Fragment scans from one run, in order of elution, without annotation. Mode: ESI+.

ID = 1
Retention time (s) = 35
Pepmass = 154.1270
|| Product m/z || rel_int ||
|| 83.0629 || 10 ||
|| 84.0832 || 27 ||
|| 86.0977 || 15 ||
|| 94.0712 || 25 ||
|| 96.0844 || 100 ||
|| 108.0822 || 10 ||
|| 109.0841 || 24 ||
|| 110.1028 || 15 ||
|| 112.1135 || 17 ||
|| 127.0582 || 12 ||

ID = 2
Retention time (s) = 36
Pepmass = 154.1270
|| Product m/z || rel_int ||
|| 81.0472 || 12 ||
|| 82.0702 || 12 ||
|| 83.0650 || 21 ||
|| 84.0839 || 47 ||
|| 94.0714 || 12 ||
|| 95.0622 || 10 ||
|| 96.0839 || 100 ||
|| 108.0844 || 13 ||
|| 112.1153 || 45 ||
|| 113.1159 || 9 ||

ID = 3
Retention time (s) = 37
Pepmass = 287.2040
|| Product m/z || rel_int ||
|| 82.0684 || 10 ||
|| 83.0761 || 14 ||
|| 84.0839 || 20 ||
|| 96.0839 || 14 ||
|| 111.1074 || 11 ||
|| 112.1150 || 14 ||
|| 126.0935 || 6 ||
|| 154.1265 || 100 ||
|| 155.1295 || 10 ||
|| 156.1417 || 8 ||

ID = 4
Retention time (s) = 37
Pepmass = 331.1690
|| Product m/z || rel_int ||
|| 70.0689 || 37 ||
|| 84.0833 || 100 ||
|| 114.0968 || 54 ||
|| 123.0924 || 23 ||
|| 130.0909 || 23 ||
|| 137.1097 || 22 ||
|| 154.1270 || 75 ||
|| 156.1420 || 28 ||
|| 174.0556 || 27 ||
|| 243.1128 || 21 ||

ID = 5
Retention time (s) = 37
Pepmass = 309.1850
|| Product m/z || rel_int ||
|| 84.0837 || 60 ||
|| 110.0877 || 37 ||
|| 111.0964 || 46 ||
|| 124.1032 || 52 ||
|| 125.1076 || 37 ||
|| 137.1119 || 100 ||
|| 140.1110 || 41 ||
|| 154.1278 || 88 ||
|| 156.1428 || 36 ||
|| 195.1557 || 59 ||

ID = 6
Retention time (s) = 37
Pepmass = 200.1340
|| Product m/z || rel_int ||
|| 70.0678 || 100 ||
|| 82.0698 || 41 ||
|| 83.0767 || 40 ||
|| 84.0841 || 69 ||
|| 96.0827 || 71 ||
|| 97.0800 || 56 ||
|| 98.0999 || 61 ||
|| 114.1023 || 51 ||
|| 154.1271 || 99 ||
|| 158.0907 || 59 ||

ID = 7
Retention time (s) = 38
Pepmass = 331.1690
|| Product m/z || rel_int ||
|| 70.0689 || 37 ||
|| 84.0836 || 100 ||
|| 96.0848 || 33 ||
|| 114.0938 || 49 ||
|| 123.0951 || 23 ||
|| 137.1134 || 30 ||
|| 140.1111 || 42 ||
|| 154.1277 || 44 ||
|| 156.1427 || 66 ||
|| 172.1145 || 21 ||

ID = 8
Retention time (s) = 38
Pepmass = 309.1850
|| Product m/z || rel_int ||
|| 82.0684 || 41 ||
|| 84.0843 || 77 ||
|| 110.0816 || 51 ||
|| 111.0948 || 67 ||
|| 122.0995 || 37 ||
|| 124.1030 || 100 ||
|| 125.1063 || 51 ||
|| 137.1124 || 100 ||
|| 140.1098 || 43 ||
|| 154.1255 || 61 ||

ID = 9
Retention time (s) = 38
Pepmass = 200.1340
|| Product m/z || rel_int ||
|| 70.0693 || 54 ||
|| 72.0825 || 45 ||
|| 84.0835 || 65 ||
|| 96.0827 || 100 ||
|| 118.0700 || 66 ||
|| 154.1268 || 86 ||
|| 156.1413 || 29 ||
|| 158.0875 || 69 ||
|| 159.0976 || 30 ||
|| 171.0980 || 29 ||

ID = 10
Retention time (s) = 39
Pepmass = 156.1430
|| Product m/z || rel_int ||
|| 70.0675 || 82 ||
|| 84.0839 || 100 ||
|| 89.0393 || 38 ||
|| 91.0564 || 100 ||
|| 115.0592 || 34 ||
|| 117.0609 || 32 ||
|| 118.0669 || 38 ||
|| 121.0936 || 26 ||
|| 130.0667 || 28 ||
|| 141.0579 || 38 ||

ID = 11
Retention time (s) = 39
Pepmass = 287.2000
|| Product m/z || rel_int ||
|| 82.0687 || 11 ||
|| 83.0761 || 14 ||
|| 84.0840 || 22 ||
|| 96.0843 || 18 ||
|| 111.1073 || 10 ||
|| 112.1154 || 15 ||
|| 126.0951 || 8 ||
|| 154.1264 || 100 ||
|| 155.1297 || 11 ||
|| 156.1419 || 7 ||

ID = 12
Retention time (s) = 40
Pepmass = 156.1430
|| Product m/z || rel_int ||
|| 70.0680 || 100 ||
|| 77.0427 || 45 ||
|| 80.0517 || 47 ||
|| 84.0840 || 75 ||
|| 89.0409 || 50 ||
|| 91.0551 || 37 ||
|| 94.0671 || 31 ||
|| 112.1156 || 54 ||
|| 115.0575 || 61 ||
|| 130.0694 || 40 ||

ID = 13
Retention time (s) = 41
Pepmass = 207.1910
|| Product m/z || rel_int ||
|| 94.0689 || 8 ||
|| 108.0842 || 6 ||
|| 121.0842 || 8 ||
|| 122.0967 || 7 ||
|| 135.0950 || 12 ||
|| 136.1036 || 20 ||
|| 137.1109 || 100 ||
|| 138.1123 || 10 ||
|| 149.1104 || 6 ||
|| 174.1181 || 7 ||

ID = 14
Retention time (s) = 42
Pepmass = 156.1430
|| Product m/z || rel_int ||
|| 70.0674 || 100 ||
|| 84.0851 || 28 ||
|| 91.0585 || 24 ||
|| 92.0264 || 21 ||
|| 96.0818 || 20 ||
|| 100.0776 || 16 ||
|| 115.0596 || 22 ||
|| 117.0633 || 20 ||
|| 119.0360 || 16 ||
|| 130.0697 || 16 ||

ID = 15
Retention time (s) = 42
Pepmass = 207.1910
|| Product m/z || rel_int ||
|| 94.0684 || 6 ||
|| 108.0842 || 8 ||
|| 120.0849 || 6 ||
|| 135.0952 || 11 ||
|| 136.1028 || 20 ||
|| 137.1110 || 100 ||
|| 138.1141 || 9 ||
|| 149.1106 || 7 ||
|| 173.1107 || 6 ||
|| 174.1184 || 5 ||

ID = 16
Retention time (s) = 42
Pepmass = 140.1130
|| Product m/z || rel_int ||
|| 69.0596 || 17 ||
|| 77.0406 || 32 ||
|| 91.0596 || 15 ||
|| 95.0699 || 24 ||
|| 96.0835 || 22 ||
|| 97.0913 || 42 ||
|| 103.0576 || 26 ||
|| 115.0583 || 100 ||
|| 117.0608 || 22 ||
|| 123.0949 || 66 ||

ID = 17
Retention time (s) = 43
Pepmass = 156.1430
|| Product m/z || rel_int ||
|| 89.0445 || 13 ||
|| 96.0808 || 13 ||
|| 103.0573 || 13 ||
|| 115.0586 || 39 ||
|| 117.0609 || 24 ||
|| 119.0409 || 25 ||
|| 128.0599 || 17 ||
|| 130.0683 || 100 ||
|| 142.0711 || 20 ||
|| 143.0780 || 21 ||

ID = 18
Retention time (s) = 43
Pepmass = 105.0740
|| Product m/z || rel_int ||
|| 63.0197 || 5 ||
|| 65.0435 || 5 ||
|| 77.0418 || 100 ||
|| 78.0374 || 12 ||
|| 78.0454 || 16 ||
|| 79.0349 || 5 ||
|| 91.9819 || 5 ||
|| 92.0530 || 35 ||
|| 93.0580 || 25 ||
|| 103.0551 || 15 ||

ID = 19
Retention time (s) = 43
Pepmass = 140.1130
|| Product m/z || rel_int ||
|| 68.0532 || 20 ||
|| 77.0420 || 21 ||
|| 82.0684 || 15 ||
|| 84.0816 || 18 ||
|| 94.0686 || 16 ||
|| 96.0824 || 40 ||
|| 97.0913 || 23 ||
|| 108.0838 || 15 ||
|| 115.0580 || 100 ||
|| 123.0952 || 25 ||

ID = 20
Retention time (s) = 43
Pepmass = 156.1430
|| Product m/z || rel_int ||
|| 70.0682 || 55 ||
|| 77.0421 || 9 ||
|| 80.0516 || 11 ||
|| 82.0663 || 8 ||
|| 84.0847 || 14 ||
|| 115.0581 || 26 ||
|| 117.0602 || 14 ||
|| 130.0690 || 100 ||
|| 132.0852 || 10 ||
|| 143.0765 || 20 ||

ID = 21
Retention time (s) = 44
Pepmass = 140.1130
|| Product m/z || rel_int ||
|| 68.0514 || 22 ||
|| 69.0599 || 26 ||
|| 70.0665 || 21 ||
|| 77.0421 || 35 ||
|| 84.0837 || 26 ||
|| 96.0851 || 37 ||
|| 97.0898 || 49 ||
|| 103.0574 || 23 ||
|| 115.0577 || 100 ||
|| 117.0654 || 37 ||

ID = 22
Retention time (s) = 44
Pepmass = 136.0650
|| Product m/z || rel_int ||
|| 65.0169 || 3 ||
|| 67.0324 || 3 ||
|| 92.0273 || 43 ||
|| 94.0431 || 6 ||
|| 94.0678 || 3 ||
|| 96.0838 || 2 ||
|| 109.0536 || 3 ||
|| 119.0386 || 100 ||
|| 120.0401 || 6 ||
|| 136.0650 || 15 ||

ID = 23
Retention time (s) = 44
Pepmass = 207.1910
|| Product m/z || rel_int ||
|| 94.0673 || 10 ||
|| 108.0834 || 5 ||
|| 121.0820 || 5 ||
|| 135.0724 || 7 ||
|| 135.0956 || 7 ||
|| 136.1028 || 16 ||
|| 137.1110 || 100 ||
|| 138.1142 || 8 ||
|| 149.1116 || 6 ||
|| 174.1204 || 5 ||

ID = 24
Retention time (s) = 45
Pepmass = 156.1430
|| Product m/z || rel_int ||
|| 70.0680 || 80 ||
|| 77.0410 || 10 ||
|| 98.1000 || 14 ||
|| 103.0574 || 16 ||
|| 108.0850 || 9 ||
|| 115.0567 || 31 ||
|| 117.0609 || 15 ||
|| 128.0614 || 11 ||
|| 130.0685 || 100 ||
|| 143.0762 || 10 ||

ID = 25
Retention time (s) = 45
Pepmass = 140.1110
|| Product m/z || rel_int ||
|| 68.0533 || 40 ||
|| 69.0598 || 40 ||
|| 70.0663 || 24 ||
|| 82.0676 || 21 ||
|| 84.0836 || 21 ||
|| 89.0418 || 23 ||
|| 96.0842 || 80 ||
|| 97.0910 || 100 ||
|| 103.0575 || 19 ||
|| 115.0579 || 76 ||

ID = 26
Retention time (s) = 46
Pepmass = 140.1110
|| Product m/z || rel_int ||
|| 68.0520 || 41 ||
|| 69.0606 || 47 ||
|| 70.0684 || 27 ||
|| 77.0423 || 28 ||
|| 84.0832 || 15 ||
|| 96.0834 || 65 ||
|| 97.0902 || 100 ||
|| 108.0839 || 17 ||
|| 115.0573 || 81 ||
|| 116.0624 || 20 ||

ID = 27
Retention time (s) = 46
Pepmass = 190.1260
|| Product m/z || rel_int ||
|| 77.0428 || 8 ||
|| 91.0570 || 35 ||
|| 103.0574 || 9 ||
|| 104.0543 || 12 ||
|| 106.0685 || 9 ||
|| 117.0604 || 9 ||
|| 118.0684 || 100 ||
|| 119.0759 || 51 ||
|| 120.0829 || 26 ||
|| 134.0997 || 16 ||

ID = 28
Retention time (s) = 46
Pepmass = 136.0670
|| Product m/z || rel_int ||
|| 65.0159 || 4 ||
|| 69.0610 || 3 ||
|| 92.0274 || 39 ||
|| 94.0434 || 5 ||
|| 94.0675 || 4 ||
|| 96.0837 || 5 ||
|| 97.0900 || 5 ||
|| 119.0384 || 100 ||
|| 120.0399 || 5 ||
|| 136.0658 || 12 ||

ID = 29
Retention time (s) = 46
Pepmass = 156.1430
|| Product m/z || rel_int ||
|| 70.0686 || 100 ||
|| 72.0841 || 16 ||
|| 80.0513 || 29 ||
|| 84.0831 || 14 ||
|| 98.0992 || 22 ||
|| 103.0571 || 18 ||
|| 115.0572 || 31 ||
|| 128.0632 || 29 ||
|| 130.0683 || 95 ||
|| 143.0770 || 18 ||

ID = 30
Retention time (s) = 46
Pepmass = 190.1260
|| Product m/z || rel_int ||
|| 91.0568 || 31 ||
|| 103.0579 || 8 ||
|| 104.0553 || 10 ||
|| 106.0687 || 9 ||
|| 117.0609 || 10 ||
|| 118.0682 || 100 ||
|| 119.0752 || 50 ||
|| 120.0833 || 25 ||
|| 121.0902 || 7 ||
|| 134.0993 || 20 ||

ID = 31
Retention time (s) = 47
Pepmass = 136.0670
|| Product m/z || rel_int ||
|| 67.0316 || 4 ||
|| 69.0609 || 5 ||
|| 92.0273 || 41 ||
|| 94.0438 || 7 ||
|| 94.0682 || 4 ||
|| 96.0847 || 8 ||
|| 97.0920 || 6 ||
|| 119.0386 || 100 ||
|| 120.0422 || 4 ||
|| 136.0653 || 11 ||

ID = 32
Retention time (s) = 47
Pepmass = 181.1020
|| Product m/z || rel_int ||
|| 70.0681 || 53 ||
|| 80.0526 || 4 ||
|| 84.0473 || 15 ||
|| 97.0796 || 4 ||
|| 98.0627 || 10 ||
|| 115.0585 || 9 ||
|| 125.0743 || 100 ||
|| 126.0785 || 8 ||
|| 153.1065 || 4 ||
|| 181.1015 || 26 ||

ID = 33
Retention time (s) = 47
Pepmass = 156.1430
|| Product m/z || rel_int ||
|| 91.0572 || 18 ||
|| 96.0841 || 18 ||
|| 98.1000 || 17 ||
|| 114.0438 || 13 ||
|| 115.0561 || 49 ||
|| 117.0613 || 31 ||
|| 128.0642 || 31 ||
|| 129.0694 || 17 ||
|| 130.0681 || 100 ||
|| 143.0741 || 17 ||

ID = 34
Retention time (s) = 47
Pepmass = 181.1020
|| Product m/z || rel_int ||
|| 70.0679 || 57 ||
|| 80.0531 || 3 ||
|| 84.0476 || 11 ||
|| 97.0776 || 4 ||
|| 98.0628 || 7 ||
|| 115.0575 || 8 ||
|| 125.0743 || 100 ||
|| 126.0774 || 6 ||
|| 153.1043 || 6 ||
|| 181.1018 || 21 ||

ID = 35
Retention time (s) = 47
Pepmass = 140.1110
|| Product m/z || rel_int ||
|| 68.0532 || 27 ||
|| 69.0599 || 28 ||
|| 77.0422 || 60 ||
|| 89.0426 || 25 ||
|| 94.0691 || 23 ||
|| 96.0836 || 49 ||
|| 97.0901 || 48 ||
|| 103.0560 || 31 ||
|| 115.0580 || 100 ||
|| 117.0638 || 27 ||

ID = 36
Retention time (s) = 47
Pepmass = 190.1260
|| Product m/z || rel_int ||
|| 77.0422 || 14 ||
|| 91.0576 || 34 ||
|| 103.0578 || 11 ||
|| 106.0688 || 18 ||
|| 117.0618 || 19 ||
|| 118.0685 || 100 ||
|| 119.0749 || 46 ||
|| 120.0832 || 57 ||
|| 134.0999 || 48 ||
|| 137.1126 || 13 ||

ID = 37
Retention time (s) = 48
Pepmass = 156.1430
|| Product m/z || rel_int ||
|| 70.0686 || 100 ||
|| 77.0426 || 16 ||
|| 80.0527 || 18 ||
|| 81.0564 || 13 ||
|| 82.0686 || 14 ||
|| 84.0836 || 13 ||
|| 94.0679 || 13 ||
|| 98.0997 || 13 ||
|| 115.0574 || 19 ||
|| 130.0700 || 39 ||

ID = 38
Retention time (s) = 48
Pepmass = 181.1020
|| Product m/z || rel_int ||
|| 70.0682 || 62 ||
|| 80.0530 || 5 ||
|| 82.0679 || 3 ||
|| 84.0470 || 13 ||
|| 98.0636 || 10 ||
|| 115.0580 || 7 ||
|| 125.0744 || 100 ||
|| 126.0769 || 8 ||
|| 153.1059 || 7 ||
|| 181.1016 || 25 ||

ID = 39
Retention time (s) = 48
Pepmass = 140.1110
|| Product m/z || rel_int ||
|| 68.0540 || 20 ||
|| 69.0605 || 22 ||
|| 77.0421 || 94 ||
|| 89.0435 || 34 ||
|| 91.0594 || 20 ||
|| 96.0850 || 25 ||
|| 97.0912 || 37 ||
|| 103.0573 || 39 ||
|| 115.0585 || 100 ||
|| 117.0590 || 24 ||

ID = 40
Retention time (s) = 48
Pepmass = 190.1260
|| Product m/z || rel_int ||
|| 91.0572 || 37 ||
|| 104.0550 || 15 ||
|| 106.0682 || 32 ||
|| 107.0768 || 18 ||
|| 117.0607 || 19 ||
|| 118.0677 || 100 ||
|| 119.0739 || 51 ||
|| 120.0842 || 60 ||
|| 121.0884 || 15 ||
|| 134.0992 || 74 ||

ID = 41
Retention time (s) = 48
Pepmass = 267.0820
|| Product m/z || rel_int ||
|| 84.0838 || 44 ||
|| 96.0836 || 34 ||
|| 108.0834 || 21 ||
|| 134.1001 || 13 ||
|| 136.0645 || 10 ||
|| 146.0999 || 9 ||
|| 147.1082 || 20 ||
|| 162.1313 || 100 ||
|| 163.1344 || 10 ||
|| 180.1430 || 37 ||

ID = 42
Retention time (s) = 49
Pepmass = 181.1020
|| Product m/z || rel_int ||
|| 70.0681 || 46 ||
|| 77.0390 || 10 ||
|| 80.0512 || 8 ||
|| 84.0476 || 10 ||
|| 94.0678 || 7 ||
|| 95.0651 || 7 ||
|| 115.0577 || 26 ||
|| 125.0744 || 100 ||
|| 140.0514 || 7 ||
|| 181.1003 || 18 ||

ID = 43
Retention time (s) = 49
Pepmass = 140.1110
|| Product m/z || rel_int ||
|| 70.0693 || 18 ||
|| 77.0415 || 46 ||
|| 84.0839 || 16 ||
|| 89.0416 || 26 ||
|| 91.0574 || 18 ||
|| 97.0911 || 24 ||
|| 103.0585 || 40 ||
|| 115.0569 || 100 ||
|| 116.0557 || 15 ||
|| 117.0613 || 26 ||

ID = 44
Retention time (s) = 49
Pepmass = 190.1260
|| Product m/z || rel_int ||
|| 91.0576 || 42 ||
|| 103.0569 || 12 ||
|| 104.0534 || 14 ||
|| 106.0693 || 13 ||
|| 117.0608 || 11 ||
|| 118.0679 || 100 ||
|| 119.0755 || 62 ||
|| 120.0839 || 37 ||
|| 121.0900 || 11 ||
|| 134.1001 || 37 ||

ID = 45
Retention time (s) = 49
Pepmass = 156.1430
|| Product m/z || rel_int ||
|| 70.0680 || 100 ||
|| 77.0414 || 13 ||
|| 79.0583 || 13 ||
|| 80.0539 || 23 ||
|| 82.0675 || 16 ||
|| 94.0688 || 18 ||
|| 96.0834 || 15 ||
|| 115.0553 || 14 ||
|| 128.0623 || 12 ||
|| 130.0693 || 30 ||

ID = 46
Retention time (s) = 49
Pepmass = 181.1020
|| Product m/z || rel_int ||
|| 70.0679 || 59 ||
|| 82.0663 || 9 ||
|| 84.0475 || 15 ||
|| 91.0587 || 9 ||
|| 94.0694 || 7 ||
|| 109.0822 || 7 ||
|| 115.0586 || 17 ||
|| 125.0737 || 100 ||
|| 153.1068 || 7 ||
|| 181.0998 || 14 ||

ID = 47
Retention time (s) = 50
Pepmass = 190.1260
|| Product m/z || rel_int ||
|| 91.0569 || 36 ||
|| 103.0569 || 16 ||
|| 104.0532 || 9 ||
|| 106.0695 || 8 ||
|| 117.0612 || 8 ||
|| 118.0677 || 100 ||
|| 119.0754 || 57 ||
|| 120.0835 || 21 ||
|| 121.0894 || 8 ||
|| 134.0994 || 24 ||

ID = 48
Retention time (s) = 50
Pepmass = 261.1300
|| Product m/z || rel_int ||
|| 70.0676 || 14 ||
|| 77.0419 || 7 ||
|| 91.0569 || 33 ||
|| 98.0626 || 14 ||
|| 107.0523 || 100 ||
|| 108.0553 || 8 ||
|| 113.0736 || 6 ||
|| 119.0529 || 13 ||
|| 136.0794 || 31 ||
|| 154.0779 || 11 ||

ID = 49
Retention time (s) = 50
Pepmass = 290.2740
|| Product m/z || rel_int ||
|| 84.0828 || 9 ||
|| 88.0784 || 100 ||
|| 98.0620 || 7 ||
|| 118.0899 || 26 ||
|| 119.0397 || 11 ||
|| 130.0675 || 40 ||
|| 132.0479 || 12 ||
|| 136.0647 || 41 ||
|| 242.2527 || 66 ||
|| 243.2584 || 9 ||

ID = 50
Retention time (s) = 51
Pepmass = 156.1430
|| Product m/z || rel_int ||
|| 70.0683 || 100 ||
|| 77.0420 || 14 ||
|| 80.0519 || 11 ||
|| 82.0674 || 14 ||
|| 87.0707 || 11 ||
|| 94.0676 || 14 ||
|| 96.0839 || 15 ||
|| 98.0996 || 17 ||
|| 108.0840 || 15 ||
|| 130.0686 || 22 ||

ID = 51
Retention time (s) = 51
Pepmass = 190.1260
|| Product m/z || rel_int ||
|| 77.0412 || 7 ||
|| 91.0574 || 32 ||
|| 92.0605 || 6 ||
|| 103.0568 || 11 ||
|| 104.0557 || 10 ||
|| 117.0624 || 10 ||
|| 118.0682 || 100 ||
|| 119.0755 || 47 ||
|| 120.0823 || 17 ||
|| 134.0991 || 8 ||

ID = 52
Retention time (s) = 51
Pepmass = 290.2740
|| Product m/z || rel_int ||
|| 88.0786 || 100 ||
|| 89.0790 || 6 ||
|| 118.0897 || 17 ||
|| 119.0378 || 11 ||
|| 130.0677 || 39 ||
|| 136.0660 || 35 ||
|| 158.0603 || 8 ||
|| 162.1290 || 8 ||
|| 242.2538 || 84 ||
|| 243.2584 || 8 ||

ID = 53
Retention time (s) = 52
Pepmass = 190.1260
|| Product m/z || rel_int ||
|| 77.0412 || 6 ||
|| 91.0575 || 36 ||
|| 103.0576 || 13 ||
|| 104.0523 || 8 ||
|| 105.0714 || 6 ||
|| 117.0607 || 9 ||
|| 118.0684 || 100 ||
|| 119.0751 || 53 ||
|| 120.0827 || 16 ||
|| 134.1002 || 9 ||

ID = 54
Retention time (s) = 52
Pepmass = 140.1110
|| Product m/z || rel_int ||
|| 77.0414 || 95 ||
|| 82.0676 || 33 ||
|| 89.0417 || 26 ||
|| 91.0567 || 25 ||
|| 96.0860 || 46 ||
|| 97.0897 || 32 ||
|| 103.0581 || 51 ||
|| 115.0573 || 100 ||
|| 117.0606 || 43 ||
|| 128.0535 || 19 ||

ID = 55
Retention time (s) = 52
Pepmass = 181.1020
|| Product m/z || rel_int ||
|| 70.0679 || 73 ||
|| 80.0522 || 10 ||
|| 84.0473 || 20 ||
|| 85.0788 || 7 ||
|| 97.0800 || 9 ||
|| 115.0574 || 16 ||
|| 125.0745 || 100 ||
|| 126.0786 || 10 ||
|| 153.1060 || 10 ||
|| 181.1030 || 23 ||

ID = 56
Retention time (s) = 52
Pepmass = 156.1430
|| Product m/z || rel_int ||
|| 70.0683 || 100 ||
|| 80.0518 || 15 ||
|| 82.0690 || 27 ||
|| 84.0844 || 11 ||
|| 86.0637 || 31 ||
|| 87.0703 || 41 ||
|| 94.0686 || 16 ||
|| 98.1001 || 28 ||
|| 128.0605 || 23 ||
|| 130.0688 || 26 ||

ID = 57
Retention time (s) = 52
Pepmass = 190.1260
|| Product m/z || rel_int ||
|| 77.0420 || 6 ||
|| 91.0573 || 33 ||
|| 92.0618 || 6 ||
|| 103.0573 || 11 ||
|| 104.0527 || 11 ||
|| 117.0614 || 8 ||
|| 118.0684 || 100 ||
|| 119.0754 || 50 ||
|| 120.0826 || 17 ||
|| 134.0993 || 8 ||

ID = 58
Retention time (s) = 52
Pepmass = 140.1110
|| Product m/z || rel_int ||
|| 77.0410 || 58 ||
|| 82.0675 || 45 ||
|| 91.0570 || 29 ||
|| 96.0846 || 51 ||
|| 97.0883 || 27 ||
|| 103.0570 || 34 ||
|| 107.0749 || 24 ||
|| 108.0825 || 29 ||
|| 115.0576 || 100 ||
|| 124.0793 || 24 ||

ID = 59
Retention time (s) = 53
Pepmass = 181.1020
|| Product m/z || rel_int ||
|| 70.0684 || 51 ||
|| 80.0534 || 6 ||
|| 84.0475 || 11 ||
|| 97.0797 || 5 ||
|| 98.0618 || 13 ||
|| 108.0848 || 7 ||
|| 115.0591 || 12 ||
|| 125.0746 || 100 ||
|| 153.1043 || 5 ||
|| 181.1003 || 16 ||

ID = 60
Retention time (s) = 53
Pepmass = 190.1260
|| Product m/z || rel_int ||
|| 77.0419 || 8 ||
|| 91.0573 || 35 ||
|| 103.0573 || 12 ||
|| 104.0529 || 8 ||
|| 105.0727 || 6 ||
|| 117.0605 || 9 ||
|| 118.0683 || 100 ||
|| 119.0747 || 49 ||
|| 120.0839 || 13 ||
|| 134.1000 || 9 ||

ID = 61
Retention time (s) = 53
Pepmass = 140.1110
|| Product m/z || rel_int ||
|| 77.0419 || 53 ||
|| 80.0539 || 25 ||
|| 82.0682 || 100 ||
|| 89.0414 || 24 ||
|| 96.0841 || 39 ||
|| 97.0916 || 30 ||
|| 103.0568 || 22 ||
|| 115.0575 || 84 ||
|| 116.0636 || 23 ||
|| 124.0774 || 23 ||

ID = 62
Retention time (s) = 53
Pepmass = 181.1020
|| Product m/z || rel_int ||
|| 70.0679 || 61 ||
|| 82.0694 || 6 ||
|| 84.0482 || 14 ||
|| 85.0784 || 6 ||
|| 98.0643 || 6 ||
|| 115.0580 || 9 ||
|| 125.0744 || 100 ||
|| 127.0754 || 7 ||
|| 153.1073 || 7 ||
|| 181.1028 || 22 ||

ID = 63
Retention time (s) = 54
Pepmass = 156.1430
|| Product m/z || rel_int ||
|| 70.0682 || 100 ||
|| 79.0571 || 20 ||
|| 80.0520 || 17 ||
|| 82.0682 || 65 ||
|| 86.0628 || 77 ||
|| 87.0698 || 98 ||
|| 94.0684 || 17 ||
|| 96.0834 || 23 ||
|| 98.0999 || 50 ||
|| 130.0672 || 21 ||

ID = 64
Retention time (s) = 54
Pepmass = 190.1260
|| Product m/z || rel_int ||
|| 77.0422 || 7 ||
|| 91.0567 || 37 ||
|| 103.0568 || 12 ||
|| 104.0545 || 13 ||
|| 115.0570 || 6 ||
|| 117.0609 || 10 ||
|| 118.0681 || 100 ||
|| 119.0755 || 57 ||
|| 120.0819 || 18 ||
|| 134.1014 || 10 ||

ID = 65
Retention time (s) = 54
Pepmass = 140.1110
|| Product m/z || rel_int ||
|| 77.0409 || 44 ||
|| 80.0515 || 32 ||
|| 82.0676 || 100 ||
|| 94.0664 || 22 ||
|| 96.0852 || 32 ||
|| 97.0914 || 27 ||
|| 106.0682 || 33 ||
|| 107.0781 || 22 ||
|| 115.0567 || 73 ||
|| 124.0790 || 30 ||

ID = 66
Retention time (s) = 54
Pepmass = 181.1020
|| Product m/z || rel_int ||
|| 70.0678 || 41 ||
|| 84.0478 || 12 ||
|| 93.0616 || 4 ||
|| 98.0638 || 9 ||
|| 108.0854 || 6 ||
|| 115.0571 || 7 ||
|| 125.0739 || 100 ||
|| 126.0769 || 9 ||
|| 153.1059 || 6 ||
|| 181.1007 || 17 ||

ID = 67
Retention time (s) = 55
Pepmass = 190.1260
|| Product m/z || rel_int ||
|| 91.0576 || 34 ||
|| 103.0581 || 12 ||
|| 104.0548 || 13 ||
|| 105.0724 || 7 ||
|| 117.0614 || 8 ||
|| 118.0681 || 100 ||
|| 119.0752 || 48 ||
|| 120.0836 || 13 ||
|| 134.1000 || 11 ||
|| 156.0836 || 5 ||

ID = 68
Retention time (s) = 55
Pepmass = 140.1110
|| Product m/z || rel_int ||
|| 70.0676 || 13 ||
|| 77.0415 || 37 ||
|| 80.0527 || 23 ||
|| 82.0679 || 100 ||
|| 91.0550 || 11 ||
|| 96.0833 || 27 ||
|| 97.0908 || 14 ||
|| 106.0659 || 27 ||
|| 107.0740 || 13 ||
|| 115.0563 || 53 ||

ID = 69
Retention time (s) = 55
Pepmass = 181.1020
|| Product m/z || rel_int ||
|| 70.0679 || 67 ||
|| 71.0720 || 5 ||
|| 80.0531 || 10 ||
|| 84.0468 || 21 ||
|| 98.0629 || 11 ||
|| 115.0556 || 17 ||
|| 125.0742 || 100 ||
|| 126.0773 || 11 ||
|| 153.1100 || 6 ||
|| 181.1000 || 25 ||

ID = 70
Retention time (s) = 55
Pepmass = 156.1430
|| Product m/z || rel_int ||
|| 70.0676 || 94 ||
|| 72.0476 || 23 ||
|| 79.0573 || 16 ||
|| 80.0526 || 22 ||
|| 81.0598 || 20 ||
|| 82.0678 || 79 ||
|| 86.0632 || 90 ||
|| 87.0706 || 100 ||
|| 96.0843 || 23 ||
|| 98.0994 || 59 ||

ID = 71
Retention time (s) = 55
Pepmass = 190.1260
|| Product m/z || rel_int ||
|| 77.0411 || 6 ||
|| 91.0574 || 36 ||
|| 103.0576 || 11 ||
|| 104.0528 || 11 ||
|| 106.0696 || 6 ||
|| 117.0613 || 11 ||
|| 118.0684 || 100 ||
|| 119.0749 || 54 ||
|| 120.0825 || 18 ||
|| 134.0990 || 12 ||

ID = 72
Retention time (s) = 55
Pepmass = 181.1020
|| Product m/z || rel_int ||
|| 70.0678 || 71 ||
|| 80.0517 || 6 ||
|| 84.0481 || 12 ||
|| 97.0794 || 8 ||
|| 98.0636 || 11 ||
|| 115.0558 || 11 ||
|| 125.0744 || 100 ||
|| 126.0780 || 8 ||
|| 153.1036 || 8 ||
|| 181.1016 || 25 ||

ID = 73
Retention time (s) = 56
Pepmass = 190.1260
|| Product m/z || rel_int ||
|| 91.0571 || 39 ||
|| 103.0573 || 16 ||
|| 104.0546 || 11 ||
|| 106.0683 || 9 ||
|| 117.0623 || 10 ||
|| 118.0683 || 100 ||
|| 119.0759 || 48 ||
|| 120.0839 || 24 ||
|| 121.0903 || 7 ||
|| 134.1000 || 21 ||

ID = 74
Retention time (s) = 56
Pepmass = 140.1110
|| Product m/z || rel_int ||
|| 77.0421 || 11 ||
|| 80.0520 || 25 ||
|| 82.0678 || 100 ||
|| 89.0421 || 13 ||
|| 96.0841 || 15 ||
|| 97.0895 || 13 ||
|| 106.0687 || 15 ||
|| 107.0762 || 17 ||
|| 115.0580 || 33 ||
|| 124.0807 || 20 ||

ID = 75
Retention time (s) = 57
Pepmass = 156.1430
|| Product m/z || rel_int ||
|| 70.0684 || 72 ||
|| 72.0470 || 18 ||
|| 77.0420 || 11 ||
|| 79.0574 || 16 ||
|| 80.0532 || 15 ||
|| 82.0678 || 84 ||
|| 86.0631 || 95 ||
|| 87.0709 || 100 ||
|| 96.0850 || 15 ||
|| 98.0998 || 48 ||

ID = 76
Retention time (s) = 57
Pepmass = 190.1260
|| Product m/z || rel_int ||
|| 91.0571 || 32 ||
|| 92.0616 || 10 ||
|| 103.0573 || 16 ||
|| 104.0552 || 12 ||
|| 106.0688 || 10 ||
|| 117.0611 || 14 ||
|| 118.0684 || 100 ||
|| 119.0758 || 50 ||
|| 120.0836 || 37 ||
|| 134.0997 || 30 ||

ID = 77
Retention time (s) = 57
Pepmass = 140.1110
|| Product m/z || rel_int ||
|| 70.0680 || 12 ||
|| 77.0391 || 11 ||
|| 80.0518 || 18 ||
|| 81.0610 || 16 ||
|| 82.0682 || 100 ||
|| 96.0849 || 18 ||
|| 106.0677 || 16 ||
|| 107.0746 || 13 ||
|| 115.0578 || 29 ||
|| 124.0774 || 12 ||

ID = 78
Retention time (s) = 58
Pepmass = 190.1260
|| Product m/z || rel_int ||
|| 91.0576 || 44 ||
|| 103.0578 || 13 ||
|| 106.0688 || 22 ||
|| 107.0771 || 12 ||
|| 117.0605 || 15 ||
|| 118.0681 || 100 ||
|| 119.0756 || 62 ||
|| 120.0835 || 70 ||
|| 121.0909 || 19 ||
|| 134.1001 || 76 ||

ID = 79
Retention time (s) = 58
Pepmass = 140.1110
|| Product m/z || rel_int ||
|| 77.0408 || 17 ||
|| 80.0521 || 20 ||
|| 81.0590 || 21 ||
|| 82.0687 || 100 ||
|| 96.0840 || 24 ||
|| 97.0872 || 15 ||
|| 106.0674 || 19 ||
|| 107.0760 || 20 ||
|| 115.0572 || 37 ||
|| 124.0766 || 29 ||

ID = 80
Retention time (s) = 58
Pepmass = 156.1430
|| Product m/z || rel_int ||
|| 70.0680 || 74 ||
|| 72.0478 || 15 ||
|| 79.0576 || 17 ||
|| 80.0531 || 16 ||
|| 82.0682 || 89 ||
|| 86.0633 || 79 ||
|| 87.0707 || 100 ||
|| 96.0850 || 21 ||
|| 98.0986 || 51 ||
|| 115.0558 || 12 ||

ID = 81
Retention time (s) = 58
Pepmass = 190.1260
|| Product m/z || rel_int ||
|| 91.0567 || 36 ||
|| 106.0693 || 30 ||
|| 107.0759 || 18 ||
|| 118.0681 || 100 ||
|| 119.0756 || 53 ||
|| 120.0835 || 87 ||
|| 121.0901 || 22 ||
|| 132.0836 || 11 ||
|| 134.0996 || 92 ||
|| 148.1154 || 11 ||

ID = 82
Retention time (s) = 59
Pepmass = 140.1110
|| Product m/z || rel_int ||
|| 77.0412 || 10 ||
|| 79.0571 || 11 ||
|| 80.0522 || 20 ||
|| 81.0600 || 10 ||
|| 82.0682 || 100 ||
|| 96.0837 || 12 ||
|| 106.0685 || 14 ||
|| 107.0774 || 10 ||
|| 115.0568 || 38 ||
|| 124.0794 || 13 ||

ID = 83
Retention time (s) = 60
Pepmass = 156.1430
|| Product m/z || rel_int ||
|| 70.0674 || 56 ||
|| 72.0485 || 18 ||
|| 77.0425 || 16 ||
|| 79.0577 || 18 ||
|| 82.0677 || 93 ||
|| 86.0640 || 88 ||
|| 87.0704 || 100 ||
|| 96.0842 || 22 ||
|| 98.0995 || 68 ||
|| 115.0567 || 14 ||

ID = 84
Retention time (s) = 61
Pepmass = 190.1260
|| Product m/z || rel_int ||
|| 91.0573 || 23 ||
|| 106.0682 || 39 ||
|| 107.0763 || 24 ||
|| 118.0685 || 38 ||
|| 119.0758 || 28 ||
|| 120.0839 || 93 ||
|| 121.0911 || 28 ||
|| 122.0990 || 13 ||
|| 134.0997 || 100 ||
|| 148.1161 || 16 ||

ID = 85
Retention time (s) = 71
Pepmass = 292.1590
|| Product m/z || rel_int ||
|| 91.0569 || 82 ||
|| 92.0621 || 30 ||
|| 93.0713 || 33 ||
|| 103.0595 || 32 ||
|| 105.0731 || 30 ||
|| 119.0898 || 29 ||
|| 120.0840 || 100 ||
|| 121.0721 || 28 ||
|| 130.0669 || 33 ||
|| 163.1272 || 26 ||

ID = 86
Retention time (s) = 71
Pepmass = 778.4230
|| Product m/z || rel_int ||
|| 70.0687 || 17 ||
|| 84.0468 || 40 ||
|| 102.0583 || 55 ||
|| 136.0779 || 45 ||
|| 139.1260 || 15 ||
|| 140.1116 || 77 ||
|| 185.1327 || 100 ||
|| 567.2919 || 17 ||
|| 730.3622 || 23 ||
|| 778.4227 || 19 ||

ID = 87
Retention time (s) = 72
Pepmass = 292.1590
|| Product m/z || rel_int ||
|| 77.0440 || 23 ||
|| 91.0579 || 65 ||
|| 103.0574 || 34 ||
|| 105.0736 || 35 ||
|| 108.0849 || 23 ||
|| 119.0894 || 38 ||
|| 120.0852 || 100 ||
|| 124.1066 || 19 ||
|| 130.0692 || 31 ||
|| 163.1270 || 18 ||

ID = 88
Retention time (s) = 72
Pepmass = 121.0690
|| Product m/z || rel_int ||
|| 77.0411 || 100 ||
|| 78.0397 || 41 ||
|| 80.0513 || 12 ||
|| 91.0552 || 34 ||
|| 94.0462 || 8 ||
|| 94.0644 || 12 ||
|| 103.0563 || 17 ||
|| 106.0696 || 41 ||
|| 107.0514 || 11 ||
|| 108.0499 || 11 ||

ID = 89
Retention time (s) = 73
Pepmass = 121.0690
|| Product m/z || rel_int ||
|| 65.0411 || 10 ||
|| 77.0421 || 100 ||
|| 78.0371 || 9 ||
|| 81.0604 || 9 ||
|| 91.0501 || 10 ||
|| 91.0605 || 21 ||
|| 103.0566 || 36 ||
|| 104.0573 || 9 ||
|| 106.0683 || 30 ||
|| 107.0786 || 20 ||

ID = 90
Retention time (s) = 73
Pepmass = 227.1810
|| Product m/z || rel_int ||
|| 70.0687 || 55 ||
|| 72.0462 || 47 ||
|| 86.1008 || 100 ||
|| 91.0570 || 56 ||
|| 97.0799 || 53 ||
|| 98.1003 || 50 ||
|| 113.0739 || 79 ||
|| 114.0931 || 84 ||
|| 115.0566 || 49 ||
|| 125.0730 || 98 ||

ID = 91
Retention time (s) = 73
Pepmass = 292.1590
|| Product m/z || rel_int ||
|| 77.0412 || 5 ||
|| 85.0425 || 7 ||
|| 91.0569 || 16 ||
|| 93.0725 || 5 ||
|| 103.0574 || 25 ||
|| 105.0725 || 8 ||
|| 113.0382 || 6 ||
|| 119.0892 || 10 ||
|| 120.0844 || 100 ||
|| 130.0692 || 16 ||

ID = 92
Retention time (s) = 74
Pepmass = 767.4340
|| Product m/z || rel_int ||
|| 70.0693 || 14 ||
|| 102.0566 || 10 ||
|| 115.0893 || 18 ||
|| 136.0789 || 30 ||
|| 140.1104 || 42 ||
|| 185.1335 || 100 ||
|| 186.1371 || 11 ||
|| 207.1890 || 26 ||
|| 226.1226 || 16 ||
|| 296.1669 || 8 ||

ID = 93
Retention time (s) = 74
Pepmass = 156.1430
|| Product m/z || rel_int ||
|| 70.0697 || 46 ||
|| 82.0688 || 85 ||
|| 86.0645 || 81 ||
|| 87.0708 || 59 ||
|| 115.0563 || 100 ||
|| 128.0633 || 52 ||
|| 130.0703 || 22 ||
|| 141.0637 || 27 ||
|| 141.0757 || 28 ||
|| 142.0763 || 25 ||

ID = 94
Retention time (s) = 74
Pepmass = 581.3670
|| Product m/z || rel_int ||
|| 70.0661 || 51 ||
|| 119.0891 || 66 ||
|| 129.0748 || 45 ||
|| 133.1020 || 54 ||
|| 134.0989 || 49 ||
|| 136.1154 || 56 ||
|| 147.0797 || 61 ||
|| 147.1187 || 41 ||
|| 182.1188 || 100 ||
|| 200.1173 || 41 ||

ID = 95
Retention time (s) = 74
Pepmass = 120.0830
|| Product m/z || rel_int ||
|| 77.0417 || 100 ||
|| 78.0464 || 11 ||
|| 81.0436 || 17 ||
|| 91.0583 || 44 ||
|| 102.0517 || 10 ||
|| 103.0480 || 20 ||
|| 103.0597 || 10 ||
|| 104.0558 || 12 ||
|| 106.0669 || 56 ||
|| 118.0632 || 10 ||

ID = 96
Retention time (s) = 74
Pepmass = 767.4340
|| Product m/z || rel_int ||
|| 70.0677 || 17 ||
|| 115.0891 || 26 ||
|| 136.0780 || 33 ||
|| 140.1109 || 50 ||
|| 185.1336 || 100 ||
|| 186.1366 || 12 ||
|| 207.1896 || 36 ||
|| 226.1231 || 23 ||
|| 296.1655 || 12 ||
|| 767.4244 || 14 ||

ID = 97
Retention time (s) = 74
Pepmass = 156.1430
|| Product m/z || rel_int ||
|| 70.0689 || 44 ||
|| 77.0404 || 45 ||
|| 80.0456 || 31 ||
|| 82.0668 || 43 ||
|| 86.0630 || 60 ||
|| 87.0711 || 60 ||
|| 91.0580 || 49 ||
|| 115.0586 || 100 ||
|| 128.0633 || 98 ||
|| 129.0713 || 46 ||

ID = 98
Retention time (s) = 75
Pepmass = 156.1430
|| Product m/z || rel_int ||
|| 82.0676 || 63 ||
|| 86.0612 || 54 ||
|| 87.0711 || 83 ||
|| 91.0589 || 27 ||
|| 115.0563 || 100 ||
|| 128.0551 || 29 ||
|| 128.0658 || 45 ||
|| 129.0695 || 28 ||
|| 130.0687 || 36 ||
|| 141.0690 || 40 ||

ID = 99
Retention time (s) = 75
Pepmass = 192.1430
|| Product m/z || rel_int ||
|| 91.0568 || 14 ||
|| 106.0679 || 48 ||
|| 107.0752 || 13 ||
|| 120.0841 || 73 ||
|| 121.0907 || 32 ||
|| 122.0985 || 13 ||
|| 134.0997 || 100 ||
|| 135.0993 || 17 ||
|| 148.1155 || 33 ||
|| 149.1222 || 13 ||

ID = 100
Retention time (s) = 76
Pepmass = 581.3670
|| Product m/z || rel_int ||
|| 70.0680 || 82 ||
|| 91.0560 || 62 ||
|| 93.0727 || 72 ||
|| 105.0732 || 80 ||
|| 119.0879 || 62 ||
|| 145.1063 || 77 ||
|| 147.1195 || 59 ||
|| 171.1147 || 68 ||
|| 182.1206 || 100 ||
|| 183.1234 || 58 ||

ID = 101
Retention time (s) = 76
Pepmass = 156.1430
|| Product m/z || rel_int ||
|| 70.0679 || 33 ||
|| 82.0683 || 71 ||
|| 86.0645 || 59 ||
|| 87.0705 || 71 ||
|| 115.0583 || 100 ||
|| 127.0580 || 69 ||
|| 128.0648 || 66 ||
|| 129.0768 || 40 ||
|| 130.0697 || 32 ||
|| 142.0751 || 32 ||

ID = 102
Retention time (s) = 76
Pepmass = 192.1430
|| Product m/z || rel_int ||
|| 106.0682 || 47 ||
|| 107.0763 || 18 ||
|| 118.0676 || 11 ||
|| 120.0839 || 66 ||
|| 121.0906 || 31 ||
|| 122.0977 || 11 ||
|| 134.0999 || 100 ||
|| 135.1037 || 12 ||
|| 148.1157 || 34 ||
|| 149.1228 || 12 ||

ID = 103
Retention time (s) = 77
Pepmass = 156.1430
|| Product m/z || rel_int ||
|| 70.0681 || 54 ||
|| 82.0695 || 35 ||
|| 86.0609 || 67 ||
|| 87.0705 || 56 ||
|| 91.0597 || 40 ||
|| 102.0466 || 31 ||
|| 115.0570 || 91 ||
|| 128.0641 || 100 ||
|| 141.0751 || 55 ||
|| 143.0765 || 47 ||

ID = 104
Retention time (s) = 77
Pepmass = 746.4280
|| Product m/z || rel_int ||
|| 70.0682 || 49 ||
|| 84.0474 || 29 ||
|| 102.0581 || 38 ||
|| 115.0900 || 100 ||
|| 136.0790 || 60 ||
|| 182.1202 || 28 ||
|| 226.1245 || 80 ||
|| 249.1652 || 29 ||
|| 253.1645 || 23 ||
|| 254.2532 || 26 ||

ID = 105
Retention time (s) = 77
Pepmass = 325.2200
|| Product m/z || rel_int ||
|| 70.0687 || 7 ||
|| 95.0885 || 6 ||
|| 97.0794 || 93 ||
|| 109.0778 || 12 ||
|| 123.0929 || 9 ||
|| 211.1489 || 100 ||
|| 212.1511 || 7 ||
|| 237.1647 || 6 ||
|| 268.2686 || 51 ||
|| 325.2188 || 67 ||

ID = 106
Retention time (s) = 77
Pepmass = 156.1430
|| Product m/z || rel_int ||
|| 82.0683 || 45 ||
|| 86.0624 || 30 ||
|| 87.0694 || 88 ||
|| 98.0991 || 31 ||
|| 115.0572 || 100 ||
|| 127.0568 || 37 ||
|| 128.0646 || 82 ||
|| 129.0713 || 37 ||
|| 141.0714 || 28 ||
|| 142.0749 || 27 ||

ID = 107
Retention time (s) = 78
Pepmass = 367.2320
|| Product m/z || rel_int ||
|| 91.0576 || 100 ||
|| 105.0733 || 69 ||
|| 117.0731 || 46 ||
|| 128.0664 || 39 ||
|| 129.0732 || 67 ||
|| 131.0894 || 44 ||
|| 141.0738 || 45 ||
|| 155.0898 || 47 ||
|| 167.0892 || 50 ||
|| 181.1042 || 34 ||

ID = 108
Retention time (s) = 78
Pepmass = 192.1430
|| Product m/z || rel_int ||
|| 91.0574 || 12 ||
|| 106.0682 || 38 ||
|| 107.0748 || 15 ||
|| 118.0683 || 10 ||
|| 120.0842 || 76 ||
|| 121.0911 || 30 ||
|| 122.0981 || 11 ||
|| 134.0998 || 100 ||
|| 148.1155 || 32 ||
|| 149.1235 || 12 ||

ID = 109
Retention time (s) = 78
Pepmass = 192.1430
|| Product m/z || rel_int ||
|| 106.0689 || 53 ||
|| 107.0745 || 24 ||
|| 118.0681 || 13 ||
|| 120.0844 || 77 ||
|| 121.0911 || 34 ||
|| 122.0969 || 13 ||
|| 134.0999 || 100 ||
|| 135.1021 || 11 ||
|| 148.1156 || 31 ||
|| 149.1230 || 19 ||

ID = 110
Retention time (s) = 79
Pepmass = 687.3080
|| Product m/z || rel_int ||
|| 301.0594 || 9 ||
|| 303.0741 || 100 ||
|| 304.0779 || 9 ||
|| 407.2257 || 44 ||
|| 408.2323 || 8 ||
|| 409.2389 || 11 ||
|| 521.1696 || 6 ||
|| 669.2966 || 23 ||
|| 670.3002 || 6 ||
|| 687.3083 || 25 ||

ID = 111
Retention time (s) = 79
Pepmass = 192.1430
|| Product m/z || rel_int ||
|| 91.0580 || 14 ||
|| 106.0689 || 50 ||
|| 107.0739 || 18 ||
|| 119.0753 || 14 ||
|| 120.0843 || 86 ||
|| 121.0914 || 26 ||
|| 134.0998 || 100 ||
|| 148.1153 || 32 ||
|| 151.0593 || 13 ||
|| 165.0718 || 20 ||

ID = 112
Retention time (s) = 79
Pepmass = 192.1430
|| Product m/z || rel_int ||
|| 106.0689 || 38 ||
|| 107.0748 || 17 ||
|| 120.0843 || 74 ||
|| 121.0899 || 24 ||
|| 122.0981 || 14 ||
|| 134.0995 || 100 ||
|| 135.1023 || 17 ||
|| 148.1151 || 25 ||
|| 149.1227 || 12 ||
|| 165.0729 || 19 ||

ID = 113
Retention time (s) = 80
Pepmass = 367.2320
|| Product m/z || rel_int ||
|| 91.0574 || 100 ||
|| 105.0732 || 84 ||
|| 117.0734 || 55 ||
|| 128.0659 || 54 ||
|| 129.0724 || 65 ||
|| 131.0892 || 53 ||
|| 141.0739 || 57 ||
|| 155.0895 || 56 ||
|| 167.0895 || 65 ||
|| 181.1055 || 43 ||

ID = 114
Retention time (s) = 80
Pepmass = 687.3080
|| Product m/z || rel_int ||
|| 301.0583 || 9 ||
|| 303.0748 || 100 ||
|| 304.0765 || 7 ||
|| 407.2255 || 47 ||
|| 408.2303 || 7 ||
|| 409.2377 || 12 ||
|| 521.1733 || 5 ||
|| 669.2974 || 20 ||
|| 670.2964 || 8 ||
|| 687.3064 || 28 ||

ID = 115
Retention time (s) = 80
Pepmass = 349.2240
|| Product m/z || rel_int ||
|| 91.0576 || 85 ||
|| 128.0654 || 74 ||
|| 129.0727 || 97 ||
|| 141.0741 || 89 ||
|| 155.0894 || 64 ||
|| 165.0736 || 76 ||
|| 167.0895 || 100 ||
|| 169.1052 || 63 ||
|| 179.0890 || 66 ||
|| 181.1058 || 65 ||

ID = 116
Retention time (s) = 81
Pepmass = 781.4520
|| Product m/z || rel_int ||
|| 70.0681 || 14 ||
|| 84.0477 || 7 ||
|| 115.0900 || 25 ||
|| 136.0797 || 27 ||
|| 140.1102 || 44 ||
|| 185.1325 || 100 ||
|| 226.1233 || 25 ||
|| 247.1157 || 7 ||
|| 296.1650 || 6 ||
|| 550.3904 || 7 ||

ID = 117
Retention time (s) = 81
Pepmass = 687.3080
|| Product m/z || rel_int ||
|| 301.0536 || 9 ||
|| 303.0747 || 100 ||
|| 304.0779 || 7 ||
|| 389.2130 || 8 ||
|| 407.2257 || 96 ||
|| 408.2310 || 10 ||
|| 409.2403 || 13 ||
|| 521.1699 || 9 ||
|| 669.2997 || 27 ||
|| 687.3074 || 36 ||

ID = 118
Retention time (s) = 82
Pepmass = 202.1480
|| Product m/z || rel_int ||
|| 70.0684 || 100 ||
|| 82.0686 || 47 ||
|| 86.0991 || 31 ||
|| 87.0679 || 42 ||
|| 96.0822 || 51 ||
|| 100.0766 || 30 ||
|| 115.0617 || 47 ||
|| 144.0870 || 50 ||
|| 156.1417 || 53 ||
|| 176.0662 || 27 ||
